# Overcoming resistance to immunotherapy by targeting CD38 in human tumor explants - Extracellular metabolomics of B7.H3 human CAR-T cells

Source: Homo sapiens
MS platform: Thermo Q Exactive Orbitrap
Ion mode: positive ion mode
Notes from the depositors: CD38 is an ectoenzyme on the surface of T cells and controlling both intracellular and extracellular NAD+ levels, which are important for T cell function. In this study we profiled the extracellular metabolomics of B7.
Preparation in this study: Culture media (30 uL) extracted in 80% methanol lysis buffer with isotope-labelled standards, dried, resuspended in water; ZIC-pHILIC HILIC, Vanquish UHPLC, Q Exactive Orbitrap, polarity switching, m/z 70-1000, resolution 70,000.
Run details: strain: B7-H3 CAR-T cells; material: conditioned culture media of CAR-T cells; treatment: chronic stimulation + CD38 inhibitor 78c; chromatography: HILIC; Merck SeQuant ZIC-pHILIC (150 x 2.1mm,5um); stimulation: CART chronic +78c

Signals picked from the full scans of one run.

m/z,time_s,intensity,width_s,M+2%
160.902,1082,1.1e7,5,-
462.821,1082,6.2e6,9,10
250.892,1083,4.1e7,14,6
290.884,1083,3.3e7,11,7
356.856,1083,1.7e7,11,8
334.874,1083,5.6e6,13,6
105.042,1085,6.8e6,6,-
124.087,1085,5.6e6,5,-
83.060,1085,4.0e6,5,-
184.920,1087,1.6e7,15,8
144.928,1088,1.3e8,16,7
306.858,1088,1.4e7,13,13
372.830,1088,7.7e6,12,12
162.900,1088,6.4e6,5,-
412.823,1088,5.4e6,12,15
266.866,1089,1.8e7,13,13
78.956,1089,8.9e6,7,-
200.894,1090,7.4e6,15,-
160.902,1091,5.5e7,15,15
322.832,1091,5.5e6,14,20
282.840,1092,7.9e6,14,20
94.930,1095,6.7e6,17,-
176.876,1096,1.2e7,16,21
175.119,1139,7.1e6,38,-
132.102,1143,4.2e6,49,-
343.145,1160,3.0e7,12,-
212.095,1160,2.1e7,45,4
175.119,1160,1.0e7,43,-
291.640,1160,6.9e6,12,-
186.222,1189,7.2e6,115,-
118.086,1189,6.0e6,105,-
